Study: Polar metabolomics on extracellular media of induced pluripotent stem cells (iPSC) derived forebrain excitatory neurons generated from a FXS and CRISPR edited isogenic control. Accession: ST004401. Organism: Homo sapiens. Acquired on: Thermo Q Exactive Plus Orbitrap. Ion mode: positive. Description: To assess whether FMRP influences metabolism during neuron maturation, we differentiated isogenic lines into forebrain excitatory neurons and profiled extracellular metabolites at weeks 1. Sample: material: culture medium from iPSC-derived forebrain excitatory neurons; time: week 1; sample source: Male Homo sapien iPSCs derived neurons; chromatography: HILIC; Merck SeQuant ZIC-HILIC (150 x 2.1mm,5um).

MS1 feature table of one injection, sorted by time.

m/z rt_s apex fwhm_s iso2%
184.108 165 6.4e4 65 -
388.341 165 6.1e4 13 -
137.107 165 6.0e4 14 -
190.134 165 5.2e4 20 -
166.123 165 4.8e4 14 -
211.144 165 4.4e4 22 -
192.138 167 2.5e5 43 -
183.113 167 8.1e4 50 -
174.055 167 5.9e4 22 -
268.104 168 1.4e5 49 -
197.129 168 5.5e4 43 -
149.071 168 5.5e4 17 -
169.072 169 1.5e5 43 -
318.119 169 6.5e4 36 -
167.154 169 6.4e4 6 -
393.297 169 6.2e4 12 -
160.062 169 6.1e4 19 -
251.054 169 5.8e4 14 -
114.111 169 5.1e4 9 -
208.111 171 9.5e4 16 -
168.123 171 7.7e4 14 -
132.056 171 5.3e4 9 -
115.087 172 5.2e5 40 -
129.102 172 2.5e5 157 -
126.077 172 2.1e5 7 -
144.102 172 2.0e5 45 -
360.128 172 1.8e5 20 -
89.060 172 1.4e5 16 -
152.057 172 9.5e4 76 -
173.079 172 9.0e4 20 -
112.076 172 8.0e4 52 -
302.103 172 7.7e4 23 -
232.083 172 7.3e4 22 -
259.190 172 7.1e4 49 -
179.120 172 6.9e4 17 -
135.092 172 6.0e4 49 -
151.073 172 5.6e4 32 -
236.164 172 5.3e4 56 -
107.061 174 4.8e5 154 -
100.076 174 2.4e5 43 -
159.113 174 2.3e5 206 -
127.050 174 1.7e5 43 -
157.097 174 1.4e5 50 -
153.102 174 1.4e5 40 -
170.065 174 1.3e5 26 -
187.098 174 6.3e4 26 -
185.092 174 6.1e4 14 -
140.071 174 5.5e4 50 -
154.061 174 5.3e4 37 -
223.119 174 4.9e4 10 -
153.113 174 4.9e4 22 -
251.097 174 4.7e4 12 -
165.139 175 5.2e4 27 -
207.124 175 3.7e4 13 -
175.087 177 2.7e5 14 -
206.139 177 2.0e5 20 -
108.056 177 8.4e4 42 -
353.207 177 6.7e4 83 -
801.200 177 5.9e4 22 -
71.049 178 8.8e4 9 -
136.087 179 3.4e5 16 -
125.071 179 3.1e5 14 -
198.080 179 1.4e5 53 -
282.136 179 9.0e4 19 -
73.312 179 6.8e4 14 -
335.130 179 5.9e4 12 -
82.066 179 5.6e4 16 -
71.048 179 4.8e4 30 -
182.081 179 3.8e4 9 -
205.108 181 7.9e4 42 -
104.037 181 4.4e4 20 -
150.091 181 4.2e4 17 -
229.154 182 6.7e4 14 -
215.158 182 4.6e4 7 -
149.096 182 4.1e4 13 -
215.094 182 3.5e4 10 -
115.087 184 5.0e5 14 -
126.078 184 4.3e5 19 -
155.069 184 8.9e4 14 -
224.132 184 6.5e4 10 -
112.095 184 6.0e4 13 -
161.071 184 5.4e4 23 -
224.150 184 5.1e4 9 -
245.150 184 4.4e4 27 -
199.108 184 4.3e4 14 -
224.136 184 4.0e4 19 -
182.118 184 3.6e4 22 -
224.105 185 2.2e5 16 -
108.081 185 1.3e5 24 -
373.099 185 1.1e5 39 -
100.040 185 8.3e4 13 -
111.075 185 6.8e4 117 -
217.154 185 4.8e4 29 -
207.112 185 4.5e4 23 -
178.036 185 4.3e4 12 -
180.077 185 3.6e4 9 -
206.154 185 3.2e4 10 -
181.108 187 1.7e5 39 -
198.112 187 1.3e5 81 -
224.080 187 7.2e4 13 -
241.986 187 6.6e4 27 -
224.146 187 6.5e4 14 -
489.157 187 5.6e4 26 -
180.088 187 5.2e4 9 -
227.103 187 5.0e4 20 -
129.139 187 4.6e4 11 -
399.844 187 4.6e4 14 -
171.138 187 4.6e4 33 -
98.983 187 4.5e4 20 -
98.984 187 4.2e4 10 -
343.132 187 4.2e4 13 -
388.341 187 4.0e4 12 -
428.275 188 9.5e4 27 -
393.297 188 6.2e4 17 -
149.071 190 4.7e4 10 -
178.109 191 2.3e5 22 -
400.177 191 9.1e4 13 -
400.058 191 8.1e4 14 -
206.117 191 7.7e4 37 -
114.111 191 4.6e4 11 -
123.050 192 1.6e5 10 -
171.186 192 1.4e5 30 -
149.074 192 4.4e4 17 -
174.077 192 3.9e4 9 -
196.119 194 3.0e5 23 -
178.131 194 1.1e5 16 -
776.139 194 6.3e4 10 -
166.123 194 5.9e4 16 -
172.170 194 5.4e4 30 -
160.062 194 5.1e4 10 -
250.107 195 1.4e5 29 -
123.048 195 9.3e4 17 -
221.111 195 7.9e4 16 -
187.144 195 5.4e4 30 -
263.139 195 4.5e4 13 -
187.116 197 2.2e5 56 -
133.079 197 4.7e4 7 -
127.123 198 4.8e5 134 -
113.071 198 4.3e5 7 -
164.082 198 1.7e5 35 -
119.061 198 1.6e5 17 -
157.134 198 1.4e5 104 -
192.088 198 1.0e5 131 -
113.082 198 7.7e4 107 -
189.113 198 7.2e4 94 -
79.022 198 6.5e4 16 -
72.045 198 6.4e4 60 -
165.139 198 5.8e4 30 -
80.050 200 3.3e5 14 -
176.118 200 3.2e5 24 -
843.159 200 2.6e5 52 -
633.171 200 2.3e5 56 -
96.045 200 1.5e5 75 -
283.122 200 1.0e5 17 -
232.083 200 6.3e4 35 -
170.129 200 6.3e4 40 -
194.104 200 6.0e4 29 -
175.144 200 5.8e4 23 -
109.101 200 5.3e4 17 -
122.060 200 5.0e4 40 -
173.082 200 4.9e4 25 -
235.119 201 3.0e5 19 -
126.092 201 1.7e5 33 -
284.197 201 1.1e5 33 -
288.155 201 7.9e4 30 -
212.084 201 7.2e4 27 -
120.066 201 7.0e4 30 -
206.067 201 5.9e4 43 -
96.064 201 5.3e4 32 -
388.341 201 4.9e4 9 -
203.139 201 4.8e4 17 -
118.123 201 4.6e4 27 -
132.089 201 4.0e4 27 -
315.112 202 2.3e5 22 -
97.040 202 2.1e5 19 -
259.108 202 1.5e5 26 -
260.149 202 1.2e5 23 -
174.112 202 9.6e4 39 -
98.097 202 8.1e4 20 -
103.087 202 7.8e4 95 -
237.134 202 7.3e4 23 -
248.114 202 6.7e4 73 -
137.107 202 6.4e4 40 -
151.073 202 6.1e4 13 -
202.144 202 6.0e4 32 -
357.059 202 6.0e4 13 -
183.088 202 5.8e4 40 -
147.076 202 5.3e4 7 -
192.102 202 4.2e4 26 -
163.075 202 3.7e4 22 -
237.123 202 3.5e4 17 -
85.077 204 3.2e5 150 -
178.072 204 2.7e5 121 -
216.123 204 2.2e5 26 -
139.098 204 1.6e5 46 -
170.118 204 1.2e5 33 -
196.108 204 6.4e4 22 -
253.128 204 4.5e4 23 -
133.097 204 4.2e4 25 -
175.090 204 4.1e4 17 -
240.170 204 3.5e4 12 -
164.118 204 3.4e4 10 -
250.093 205 2.9e5 29 -
178.114 205 1.9e5 22 -
114.111 205 5.4e4 12 -
102.055 205 5.4e4 39 -
173.128 205 5.3e4 42 -
82.066 205 4.6e4 23 -
123.075 205 4.4e4 17 -
128.082 207 1.8e5 141 -
141.066 207 1.5e5 151 -
151.087 207 9.5e4 113 -
321.167 207 9.3e4 36 -
181.097 207 5.6e4 26 -
112.040 207 5.5e4 98 -
251.054 207 5.2e4 17 -
159.149 207 4.9e4 26 -
283.165 207 4.3e4 14 -
343.123 208 2.1e5 29 -
153.066 208 1.6e5 20 -
200.092 208 6.9e4 23 -
399.027 208 6.1e4 22 -
206.154 208 5.5e4 16 -
180.077 208 5.3e4 14 -
116.082 208 5.2e4 40 -
229.119 208 5.2e4 20 -
191.085 208 5.1e4 16 -
150.091 208 4.4e4 9 -
174.077 208 4.2e4 23 -
127.098 208 3.4e4 14 -
118.082 210 1.0e5 16 -
118.090 210 7.2e4 33 -
183.113 210 6.9e4 27 -
199.108 210 4.9e4 29 -
107.050 210 3.5e4 19 -
138.066 211 2.5e5 95 -
150.077 211 2.3e5 46 -
263.096 211 2.3e5 23 -
184.097 211 1.8e5 27 -
114.128 211 1.6e5 107 -
182.048 211 1.1e5 10 -
207.018 211 7.3e4 136 -
207.124 211 5.4e4 29 -
185.092 211 5.2e4 17 -
160.062 211 5.1e4 12 -
194.067 211 4.7e4 30 -
170.129 211 4.6e4 17 -
131.126 211 4.5e4 33 -
246.170 213 3.5e5 32 -
154.097 213 2.2e5 156 -
158.118 213 2.1e5 137 -
210.196 213 1.2e5 59 -
152.107 213 5.7e4 38 -
167.154 213 5.3e4 45 -
252.048 213 4.2e4 19 -
136.087 214 3.9e5 98 -
125.071 214 3.5e5 37 -
197.103 214 2.4e5 20 -
122.043 214 2.4e5 6 -
126.055 214 1.3e5 23 -
100.051 214 8.6e4 107 -
205.108 214 7.8e4 35 -
108.056 214 6.8e4 91 -
241.986 214 4.3e4 10 -
100.087 214 4.1e4 19 -
119.049 215 1.9e5 50 -
196.133 215 9.6e4 52 -
129.055 215 5.5e4 13 -
259.190 215 5.4e4 25 -
222.149 215 3.6e4 13 -
149.071 217 1.5e5 17 -
149.096 217 4.7e4 26 -
104.037 218 4.6e4 22 -
180.130 220 1.7e5 37 -
177.114 220 1.1e5 32 -
239.106 220 5.8e4 13 -
129.139 220 4.8e4 19 -
158.093 220 4.6e4 25 -
159.100 220 3.4e4 16 -
99.067 221 7.2e4 81 -
247.173 221 5.0e4 19 -
252.109 221 4.9e4 20 -
132.081 221 4.4e4 9 -
188.164 223 2.8e5 26 -
178.116 223 1.6e5 13 -
246.134 223 6.6e4 22 -
163.133 223 5.3e4 19 -
164.057 223 4.1e4 32 -
99.092 224 1.7e5 157 -
206.093 224 1.3e5 43 -
118.082 224 9.0e4 27 -
159.076 224 4.9e4 49 -
156.113 224 4.1e4 6 -
208.169 224 3.1e4 12 -
170.073 226 3.0e5 14 -
122.037 226 1.5e5 20 -
135.092 226 7.3e4 68 -
188.128 226 5.7e4 32 -
550.628 226 5.3e4 12 -
152.064 226 5.2e4 14 -
234.918 226 4.8e4 19 -
144.077 226 3.9e4 16 -
132.056 227 6.7e4 101 -
388.342 227 4.3e4 14 -
170.070 228 1.6e5 14 -
152.077 228 9.1e4 13 -
222.112 228 8.2e4 48 -
89.108 228 5.5e4 84 -
177.139 230 1.2e5 58 -
133.076 230 1.1e5 29 -
178.109 230 9.3e4 67 -
96.056 230 8.9e4 64 -
274.055 230 8.5e4 16 -
96.064 230 8.0e4 59 -
121.046 230 6.7e4 16 -
195.081 230 6.6e4 12 -
135.081 230 5.6e4 30 -
149.074 230 5.5e4 48 -
208.108 230 5.5e4 9 -
176.082 230 5.3e4 30 -
171.145 230 5.2e4 16 -
164.118 230 4.8e4 7 -
186.076 230 4.4e4 17 -
160.133 230 3.6e4 14 -
158.096 231 3.5e5 113 -
171.078 231 3.2e5 17 -
109.076 231 3.2e5 143 -
134.071 231 2.6e5 97 -
196.078 231 2.3e5 14 -
150.077 231 2.3e5 68 -
220.040 231 2.1e5 81 -
162.103 231 1.5e5 16 -
179.120 231 1.2e5 46 -
212.033 231 1.1e5 72 -
124.039 231 9.7e4 25 -
96.081 231 9.7e4 27 -
140.047 231 9.1e4 20 -
211.144 231 7.2e4 42 -
122.060 231 6.7e4 59 -
393.297 231 6.4e4 77 -
343.307 231 6.0e4 26 -
105.074 231 5.6e4 46 -
154.050 231 4.6e4 52 -
186.944 231 4.6e4 49 -
162.066 231 4.3e4 27 -
88.078 231 4.1e4 12 -
272.186 231 3.5e4 19 -
163.098 233 2.8e5 141 -
143.082 233 2.3e5 159 -
148.087 233 1.9e5 156 -
150.103 233 1.8e5 98 -
139.087 233 1.7e5 147 -
178.132 233 1.6e5 19 -
193.097 233 1.4e5 10 -
169.097 233 1.2e5 22 -
123.092 233 1.1e5 32 -
176.092 233 1.0e5 39 -
106.065 233 1.0e5 19 -
191.093 233 9.6e4 107 -
295.201 233 7.5e4 51 -
84.045 233 6.8e4 74 -
377.145 233 6.7e4 27 -
182.190 233 6.4e4 43 -
187.098 233 6.1e4 81 -
232.083 233 5.5e4 35 -
123.081 233 5.3e4 39 -
206.154 233 4.9e4 20 -
208.181 233 3.5e4 9 -
84.081 234 2.9e5 153 -
125.107 234 2.7e5 159 -
125.082 234 2.2e5 189 -
180.138 234 1.6e5 56 -
178.114 234 1.4e5 25 -
170.152 234 8.3e4 19 -
183.149 234 7.0e4 107 -
236.164 234 5.4e4 55 -
150.128 236 2.1e5 75 -
459.148 236 1.6e5 51 -
166.975 236 9.4e4 32 -
175.123 236 8.4e4 85 -
180.113 236 7.5e4 117 -
164.107 236 7.3e4 32 -
169.069 236 6.6e4 25 -
353.207 236 5.9e4 10 -
170.104 236 5.8e4 16 -
249.134 236 5.3e4 14 -
132.081 236 5.3e4 9 -
125.038 236 4.5e4 12 -
296.051 236 4.2e4 32 -
197.129 237 5.3e4 33 -
187.144 237 4.9e4 22 -
144.927 239 1.4e5 69 -
144.113 239 5.3e4 56 -
220.055 240 4.6e4 26 -
176.107 240 3.5e4 7 -
229.155 241 1.2e5 32 -
405.199 241 1.1e5 85 -
239.106 241 1.0e5 16 -
163.112 241 9.6e4 156 -
214.108 241 8.2e4 55 -
